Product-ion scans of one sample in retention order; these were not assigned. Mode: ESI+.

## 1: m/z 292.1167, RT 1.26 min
strong (>30%): 146.036 188.050
medium (5-30%): 84.048 110.042 118.037 120.053 129.075 130.038 132.054 136.050 144.056 147.039 159.068 170.038 189.054
weak (<5%): 91.022 115.022 205.079

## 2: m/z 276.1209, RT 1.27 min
strong (>30%): 120.053 146.036 188.051
medium (5-30%): 84.012 84.048 91.022 103.024 118.037 121.057 129.075 130.038 144.056 156.056 159.069 170.038 184.056 186.071 231.096

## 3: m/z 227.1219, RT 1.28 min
strong (>30%): 86.028 114.063 136.086 170.047 227.122
medium (5-30%): 68.015 70.030 72.009 84.012 84.048 86.064 92.989 134.997 141.077 153.114 154.100 182.097 199.125

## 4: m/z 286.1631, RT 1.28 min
strong (>30%): 70.030 86.064 110.043 116.043 183.128
medium (5-30%): 84.047 112.058 120.054 125.043 127.061 129.075 130.039 130.975 136.050 155.059 167.070 173.070 189.103

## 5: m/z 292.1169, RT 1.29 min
strong (>30%): 146.036 188.051
medium (5-30%): 110.043 118.037 120.053 129.076 130.039 132.055 136.050 144.056 159.069 170.039 189.054
weak (<5%): 70.030 84.048 115.024 147.039 205.079

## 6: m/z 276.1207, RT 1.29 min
strong (>30%): 120.053 146.036 188.050
medium (5-30%): 70.030 84.012 84.048 110.042 118.037 121.057 129.075 130.040 144.056 156.057 159.069 170.038 184.055 186.070 231.096

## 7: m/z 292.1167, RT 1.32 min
strong (>30%): 146.036 188.050
medium (5-30%): 84.049 110.044 118.037 120.053 130.039 132.054 144.056 147.039 159.068 170.038 189.053 205.078
weak (<5%): 70.030 129.076 136.050 142.040

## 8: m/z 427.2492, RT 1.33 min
strong (>30%): 183.129 217.101 314.160
medium (5-30%): 70.030 86.064 98.030 126.029 127.060 129.076 155.058 171.054 195.093 211.126 218.104 315.163
weak (<5%): 86.028 143.057 184.131

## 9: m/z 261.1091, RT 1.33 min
strong (>30%): 107.020 136.050 154.050
medium (5-30%): 70.030 91.023 113.043 119.021 120.054 130.039 146.036 147.019 155.058 170.037 175.065 188.050 188.087 197.109 261.108

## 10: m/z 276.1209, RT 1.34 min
strong (>30%): 120.053 146.036 188.051
medium (5-30%): 84.011 84.049 98.945 103.024 110.042 118.038 121.056 132.055 144.056 156.057 159.069 170.037 184.055 186.072 231.097

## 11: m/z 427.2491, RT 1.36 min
strong (>30%): 183.128 217.101 314.160
medium (5-30%): 70.030 86.064 98.029 126.028 127.060 129.076 155.058 171.055 184.132 195.092 211.126 218.104 315.163
weak (<5%): 86.028 199.088

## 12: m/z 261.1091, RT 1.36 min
strong (>30%): 107.020 136.050 154.050
medium (5-30%): 70.030 91.023 108.024 113.043 119.021 120.054 130.039 146.036 147.020 155.057 170.039 175.065 188.087 197.109 261.107

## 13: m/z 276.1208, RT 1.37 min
strong (>30%): 120.053 146.036 188.050
medium (5-30%): 84.012 103.024 118.037 121.056 130.039 132.054 144.056 156.057 159.068 170.038 184.054 186.071 231.097
weak (<5%): 110.042 189.052

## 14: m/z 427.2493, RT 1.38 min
strong (>30%): 70.030 183.128 217.101 314.160
medium (5-30%): 86.064 98.029 126.028 129.076 155.058 195.093 211.126 218.104 315.163
weak (<5%): 86.028 127.059 167.096 171.054 184.132

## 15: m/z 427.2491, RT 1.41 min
strong (>30%): 183.129 217.101 314.160
medium (5-30%): 70.030 86.064 98.030 126.028 195.093 211.126 218.104 315.163
weak (<5%): 127.060 129.076 155.058 167.096 171.055 184.131 199.089

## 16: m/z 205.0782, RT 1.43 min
strong (>30%): 103.024 120.053
medium (5-30%): 91.023 114.015 115.025 117.032 118.038 121.056 130.039 131.023 132.055 132.932 143.049 144.055 146.035
weak (<5%): 105.040 150.944 170.039

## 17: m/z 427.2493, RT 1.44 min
strong (>30%): 183.128 217.101 314.160
medium (5-30%): 70.030 86.064 98.030 126.028 195.093 211.126 218.104 315.162
weak (<5%): 127.060 129.076 155.058 184.131 199.089 212.128

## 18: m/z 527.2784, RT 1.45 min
strong (>30%): 127.060 155.058 171.054 189.067 226.102 244.114 286.127 343.153
medium (5-30%): 70.030 86.028 86.064 129.075 173.071 183.129 244.151 301.139 341.209 527.280

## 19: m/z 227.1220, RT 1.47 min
strong (>30%): 86.027 114.063 170.047 227.122
medium (5-30%): 68.015 72.009 84.049 86.065 124.992 125.044 134.997 136.086 153.116 154.099 158.003 182.096 199.125 212.020

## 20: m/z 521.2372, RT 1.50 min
strong (>30%): 261.109
medium (5-30%): 136.050 155.058 233.112 262.112
weak (<5%): 107.020

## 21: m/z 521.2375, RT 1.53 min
strong (>30%): 261.109
medium (5-30%): 136.050 155.058 233.112 262.112
weak (<5%): 107.020 120.054

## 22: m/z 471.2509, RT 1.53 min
strong (>30%): 70.030 127.060 129.076 155.058 169.112 181.077 187.088 226.102 244.114 261.109
medium (5-30%): 86.027 130.039 136.050 147.088 171.054 189.066 209.074 468.275

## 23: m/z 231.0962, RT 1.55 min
strong (>30%): 143.048 158.073 168.059
medium (5-30%): 118.037 130.039 144.055 146.036 154.042 156.058 157.065 159.077 167.051 169.064
weak (<5%): 188.051

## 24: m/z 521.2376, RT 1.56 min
strong (>30%): 261.109
medium (5-30%): 136.050 155.058 262.113
weak (<5%): 70.030 107.020 233.112

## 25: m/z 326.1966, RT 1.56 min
strong (>30%): 70.030 229.138
medium (5-30%): 84.048 86.027 86.063 98.030 110.043 120.053 126.028 129.077 136.050 155.058 183.128 211.127 213.106 230.141 261.110 326.198

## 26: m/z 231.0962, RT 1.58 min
strong (>30%): 143.048 158.073 168.059
medium (5-30%): 118.037 130.039 144.055 146.035 154.042 156.057 157.065 159.076 167.051 169.064
weak (<5%): 188.050

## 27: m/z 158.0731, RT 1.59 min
strong (>30%): 143.048
medium (5-30%): 92.989 115.026 116.033 117.030 130.039 142.040 144.052 156.058 158.074
weak (<5%): 83.982 91.023 118.037 128.024

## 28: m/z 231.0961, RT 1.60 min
strong (>30%): 143.048 158.073 168.058
medium (5-30%): 118.038 130.039 144.055 146.036 154.041 156.057 157.065 159.076 167.051
weak (<5%): 117.030 169.064 188.050

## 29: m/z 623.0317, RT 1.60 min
strong (>30%): 477.985 540.004 558.015 623.032
medium (5-30%): 269.924 289.931 329.948 331.944 351.952 393.964 413.971 415.967 455.983 457.978 475.990 541.005
weak (<5%): 286.128 395.959

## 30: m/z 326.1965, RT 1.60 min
strong (>30%): 70.030 229.138
medium (5-30%): 86.064 98.030 110.042 120.054 126.028 129.076 130.976 155.059 183.129 211.126 230.141 326.196
weak (<5%): 84.048 116.042 136.051 167.095

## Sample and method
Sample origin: Micrococcus sp.
MS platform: impact HD
Study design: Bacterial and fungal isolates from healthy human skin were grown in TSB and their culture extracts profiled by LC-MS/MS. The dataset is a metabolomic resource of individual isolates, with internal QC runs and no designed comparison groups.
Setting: human skin isolate
Extract: SPE HLB, 100% MeOH elution
Medium: TSB
Material: culture extract of skin isolate
Project: Human Skin Microbiome Isolates
Accession: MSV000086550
